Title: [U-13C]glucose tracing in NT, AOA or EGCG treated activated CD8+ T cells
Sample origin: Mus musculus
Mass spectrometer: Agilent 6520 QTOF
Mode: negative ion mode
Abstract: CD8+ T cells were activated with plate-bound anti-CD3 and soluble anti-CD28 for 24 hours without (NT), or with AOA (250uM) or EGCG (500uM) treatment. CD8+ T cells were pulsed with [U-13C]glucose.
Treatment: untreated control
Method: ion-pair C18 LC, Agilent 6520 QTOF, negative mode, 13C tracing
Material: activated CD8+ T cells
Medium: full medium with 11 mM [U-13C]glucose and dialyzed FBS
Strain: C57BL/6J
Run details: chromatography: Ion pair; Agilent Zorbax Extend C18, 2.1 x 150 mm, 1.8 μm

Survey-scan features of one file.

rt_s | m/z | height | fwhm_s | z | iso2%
363 | 793.366 | 3.9e3 | 11 | 1 | -
363 | 1026.807 | 1.6e3 | 13 | - | -
363 | 1230.777 | 1.3e3 | 9 | - | -
363 | 1174.786 | 1.2e3 | 12 | - | -
364 | 248.054 | 3.2e3 | 2 | - | -
364 | 316.041 | 1.9e3 | 2 | - | -
364 | 180.066 | 1.8e3 | 2 | - | -
364 | 541.986 | 1.8e3 | 2 | - | -
364 | 939.379 | 1.3e3 | 2 | - | -
364 | 609.973 | 2.3e3 | 2 | - | -
364 | 745.948 | 2.1e3 | 2 | 1 | -
364 | 473.999 | 1.7e3 | 2 | - | -
364 | 384.028 | 1.6e3 | 3 | - | -
364 | 406.012 | 1.3e3 | 2 | - | -
364 | 677.961 | 2.3e3 | 2 | - | -
364 | 813.935 | 1.9e3 | 3 | - | -
364 | 881.921 | 1.4e3 | 3 | - | -
364 | 997.829 | 3.3e3 | 6 | 1 | -
364 | 250.965 | 2.1e3 | 14 | - | -
365 | 1065.316 | 3.2e3 | 5 | 2 | -
365 | 794.868 | 2.2e3 | 10 | - | -
365 | 1031.824 | 1.8e3 | 10 | - | -
365 | 522.915 | 2.9e3 | 20 | - | -
365 | 827.861 | 2.3e3 | 10 | - | -
365 | 895.849 | 2.2e3 | 10 | - | -
365 | 1110.140 | 1.4e3 | 9 | - | -
365 | 1337.769 | 1.8e3 | 5 | - | -
365 | 690.881 | 1.6e3 | 13 | - | -
365 | 1382.086 | 1.3e3 | 9 | - | -
365 | 930.847 | 1.8e3 | 11 | - | -
366 | 1303.277 | 2.5e3 | 10 | 1 | -
366 | 318.953 | 2.3e3 | 20 | - | -
366 | 963.838 | 2.2e3 | 10 | - | -
366 | 1246.452 | 1.4e3 | 5 | - | -
366 | 895.350 | 4.6e3 | 11 | - | -
366 | 963.337 | 3.8e3 | 10 | - | -
366 | 1439.253 | 1.6e3 | 11 | - | -
366 | 1235.792 | 1.4e3 | 5 | 1 | -
366 | 1269.434 | 1.3e3 | 6 | - | -
366 | 997.330 | 4.1e3 | 10 | 2 | -
366 | 759.371 | 2.9e3 | 12 | 1 | -
366 | 1133.304 | 2.9e3 | 9 | 2 | -
366 | 1269.279 | 2.8e3 | 10 | 2 | -
366 | 1337.268 | 2.2e3 | 11 | 2 | -
366 | 1405.260 | 2.2e3 | 7 | - | -
366 | 1473.241 | 1.6e3 | 9 | 2 | -
366 | 1541.734 | 1.3e3 | 8 | - | -
366 | 861.354 | 4.4e3 | 10 | 2 | -
366 | 1201.292 | 2.8e3 | 10 | 2 | -
366 | 1371.263 | 2.1e3 | 10 | 1 | -
366 | 1099.812 | 1.9e3 | 10 | - | -
366 | 1405.756 | 1.7e3 | 8 | 1 | -
366 | 1507.240 | 1.5e3 | 10 | - | -
366 | 1405.081 | 1.3e3 | 8 | - | -
366 | 1405.405 | 1.2e3 | 6 | - | -
367 | 1065.320 | 3.8e3 | 5 | - | -
367 | 1031.325 | 3.5e3 | 11 | 1 | -
367 | 1235.289 | 2.5e3 | 10 | - | -
367 | 929.342 | 4.1e3 | 10 | - | -
367 | 1167.301 | 2.8e3 | 9 | - | -
367 | 1314.437 | 1.4e3 | 10 | - | -
367 | 1302.771 | 4.6e3 | 10 | - | -
367 | 1370.760 | 3.9e3 | 9 | 1 | -
367 | 1540.728 | 2.4e3 | 10 | - | -
367 | 725.377 | 2.2e3 | 8 | - | -
367 | 1178.461 | 1.3e3 | 8 | - | -
367 | 1087.477 | 1.3e3 | 10 | - | -
367 | 1450.080 | 1.2e3 | 9 | 1 | -
367 | 1337.405 | 1.2e3 | 1 | - | -
367 | 1246.786 | 1.2e3 | 6 | - | -
367 | 1291.440 | 1.7e3 | 8 | - | -
367 | 1574.721 | 1.7e3 | 9 | 1 | -
368 | 862.854 | 2.0e3 | 7 | - | -
368 | 1359.427 | 1.7e3 | 8 | - | -
368 | 1223.788 | 1.5e3 | 9 | - | -
368 | 1291.779 | 1.3e3 | 8 | - | -
368 | 827.361 | 4.3e3 | 11 | 1 | -
368 | 1223.451 | 1.8e3 | 9 | 1 | -
368 | 181.976 | 1.7e3 | 11 | - | -
368 | 1246.115 | 1.7e3 | 9 | - | -
368 | 1337.094 | 1.5e3 | 9 | - | -
368 | 590.903 | 3.2e3 | 13 | 1 | -
368 | 1506.735 | 1.9e3 | 10 | - | -
368 | 1303.776 | 1.7e3 | 9 | - | -
368 | 1404.752 | 4.7e3 | 10 | - | -
368 | 1472.741 | 3.6e3 | 10 | - | -
368 | 1438.747 | 2.7e3 | 10 | - | -
368 | 1178.128 | 1.9e3 | 9 | 1 | -
368 | 1314.102 | 1.4e3 | 9 | - | -
368 | 1133.124 | 1.3e3 | 10 | - | -
368 | 1427.414 | 1.2e3 | 9 | - | -
369 | 1155.465 | 1.6e3 | 9 | - | -
369 | 1269.108 | 1.4e3 | 10 | - | -
369 | 1201.127 | 1.3e3 | 4 | - | -
369 | 1269.429 | 1.2e3 | 2 | - | -
369 | 923.823 | 2.4e3 | 4 | - | -
371 | 827.876 | 1.4e3 | 1 | - | -
371 | 1033.988 | 3.4e3 | 5 | 1 | -
371 | 1337.814 | 2.0e3 | 3 | - | -
371 | 1405.784 | 1.5e3 | 2 | - | -
